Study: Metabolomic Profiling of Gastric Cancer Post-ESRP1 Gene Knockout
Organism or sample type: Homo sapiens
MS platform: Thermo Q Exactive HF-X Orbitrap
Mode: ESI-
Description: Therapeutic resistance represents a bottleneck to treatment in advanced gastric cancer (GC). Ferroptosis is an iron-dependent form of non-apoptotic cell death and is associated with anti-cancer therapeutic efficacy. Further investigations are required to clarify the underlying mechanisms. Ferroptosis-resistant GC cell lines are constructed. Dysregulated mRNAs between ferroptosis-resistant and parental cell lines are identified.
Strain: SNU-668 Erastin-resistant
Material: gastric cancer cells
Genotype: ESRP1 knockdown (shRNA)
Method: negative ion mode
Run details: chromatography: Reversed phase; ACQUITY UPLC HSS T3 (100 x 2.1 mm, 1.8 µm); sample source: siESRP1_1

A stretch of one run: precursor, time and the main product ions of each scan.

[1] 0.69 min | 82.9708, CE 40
60.6092 (100), 52.8366 (99)

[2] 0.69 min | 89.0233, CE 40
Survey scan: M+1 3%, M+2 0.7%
89.0233 (100), 87.0078 (2), 71.0127 (3)

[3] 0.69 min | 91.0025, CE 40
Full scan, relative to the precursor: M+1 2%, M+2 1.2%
89.0120 (88), 65.0134 (100), 64.3213 (81), 54.7039 (84), 53.3693 (69)

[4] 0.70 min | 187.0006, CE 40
151.0255 (4), 148.9665 (2), 131.0452 (1), 128.0345 (2), 116.0234 (2), 115.9196 (1), 115.0197 (100), 114.0232 (1), 100.9330 (1), 96.9685 (57), 88.0394 (1), 78.9580 (19), 71.0125 (3)

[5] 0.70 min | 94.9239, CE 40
94.9239 (2), 78.9580 (100)

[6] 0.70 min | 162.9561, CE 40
147.0434 (5), 128.0351 (3), 99.0980 (2), 96.9687 (5), 89.0233 (100), 80.0620 (2)

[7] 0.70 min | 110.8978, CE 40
110.8980 (77), 78.9582 (100)

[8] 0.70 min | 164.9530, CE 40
147.0460 (6), 121.0636 (8), 96.9687 (31), 92.9268 (8), 89.0234 (100), 78.9576 (19)

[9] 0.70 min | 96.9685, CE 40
96.9692 (14), 79.9560 (1), 78.9580 (100)

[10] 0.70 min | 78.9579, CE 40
78.9782 (1), 78.9580 (100), 78.9183 (1)

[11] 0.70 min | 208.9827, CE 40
190.9697 (5), 151.0256 (10), 135.0297 (2), 131.0813 (4), 118.9729 (2), 96.9905 (4), 96.9694 (100), 96.9586 (18), 92.9271 (4), 90.0260 (2), 89.0232 (59), 78.9579 (48)

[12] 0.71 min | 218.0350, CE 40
168.0418 (100), 129.8664 (49), 90.0278 (12), 89.0232 (49), 78.9578 (98)

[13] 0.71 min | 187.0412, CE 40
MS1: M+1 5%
187.0413 (100), 151.0251 (2), 148.9668 (2), 131.0447 (1), 128.0340 (2), 116.0233 (2), 115.9199 (1), 115.0197 (56), 101.0703 (1), 96.9685 (36), 78.9580 (13), 71.0126 (2)

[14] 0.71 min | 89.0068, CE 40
89.0031 (50), 87.0077 (79), 71.0127 (100)

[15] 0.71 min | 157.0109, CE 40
138.9129 (14), 129.0035 (15), 125.8722 (32), 122.8935 (7), 98.9731 (3), 96.9691 (96), 90.0264 (3), 89.0233 (100), 78.9580 (58)

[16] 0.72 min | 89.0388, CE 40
87.0076 (66), 71.0127 (100)

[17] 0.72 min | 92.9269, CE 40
92.9269 (100), 72.9166 (3)

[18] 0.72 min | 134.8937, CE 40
134.8936 (77), 133.0145 (3), 99.9248 (3), 96.9683 (1), 93.0283 (5), 92.0454 (2), 92.0243 (100), 78.9582 (2), 66.0089 (1), 65.0134 (5)

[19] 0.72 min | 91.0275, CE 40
91.0275 (100)

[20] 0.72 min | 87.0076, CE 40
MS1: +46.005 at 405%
87.0077 (81), 75.2196 (2), 72.9923 (9), 71.0127 (100), 53.3507 (2)

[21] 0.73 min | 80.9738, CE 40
80.9619 (77), 80.9158 (100)

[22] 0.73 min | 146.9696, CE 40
146.9704 (7), 144.9544 (7), 129.0179 (2), 92.9584 (3), 90.0264 (3), 89.0232 (100)

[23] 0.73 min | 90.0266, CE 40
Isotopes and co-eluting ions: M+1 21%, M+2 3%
90.0267 (100), 88.0114 (2), 72.0160 (2)

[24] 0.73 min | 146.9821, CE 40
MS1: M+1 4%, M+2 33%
144.9538 (6), 129.0177 (3), 96.0757 (1), 92.9587 (2), 90.0267 (4), 89.0730 (2), 89.0233 (100), 87.0074 (2)

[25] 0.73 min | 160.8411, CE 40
160.8413 (100), 115.0194 (1), 104.0345 (1), 89.0232 (18), 74.0234 (1)

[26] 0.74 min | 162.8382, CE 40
162.8383 (100), 147.0452 (2), 128.0349 (2), 96.9687 (2), 90.0256 (1), 89.0233 (56), 78.9574 (2)

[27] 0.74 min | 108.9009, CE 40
108.9005 (100), 82.0285 (73), 78.9572 (90)

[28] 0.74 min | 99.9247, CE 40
99.9247 (100), 80.1670 (2), 51.5740 (2)

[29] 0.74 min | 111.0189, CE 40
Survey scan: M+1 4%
111.0189 (100), 78.9578 (6)

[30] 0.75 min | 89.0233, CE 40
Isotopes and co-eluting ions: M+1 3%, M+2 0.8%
89.0233 (100), 87.0076 (2), 71.0127 (3)

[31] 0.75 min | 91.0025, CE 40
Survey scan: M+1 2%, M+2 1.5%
65.0134 (100)

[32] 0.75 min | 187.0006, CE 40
151.0254 (3), 128.0344 (3), 116.0236 (3), 115.9185 (1), 115.0197 (100), 114.0234 (1), 100.9321 (1), 96.9685 (43), 88.0397 (1), 78.9579 (14), 71.0128 (4)

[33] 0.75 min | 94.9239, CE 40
94.9240 (2), 78.9580 (100)

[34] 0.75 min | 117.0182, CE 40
117.0182 (22), 100.9251 (13), 99.9246 (100), 99.0479 (3), 99.0071 (7), 74.0235 (4), 73.0284 (83)

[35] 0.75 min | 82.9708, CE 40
55.4713 (100), 50.2961 (97)

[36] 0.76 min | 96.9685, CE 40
96.9693 (15), 78.9580 (100)

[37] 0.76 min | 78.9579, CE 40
78.9786 (1), 78.9579 (100), 78.9362 (1), 78.9178 (1)

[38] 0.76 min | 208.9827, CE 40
208.9842 (13), 190.9732 (4), 180.9575 (2), 173.0966 (2), 151.0254 (16), 135.0290 (6), 120.9531 (2), 96.9693 (100), 94.9236 (2), 92.9265 (3), 89.0233 (53), 78.9579 (50)

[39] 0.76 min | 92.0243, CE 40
92.0238 (100), 83.9170 (9), 70.5461 (9), 65.0130 (23), 58.1923 (9)

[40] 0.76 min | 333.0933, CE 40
243.0598 (13), 217.2126 (10), 96.9683 (11), 89.0230 (100), 78.9577 (22)
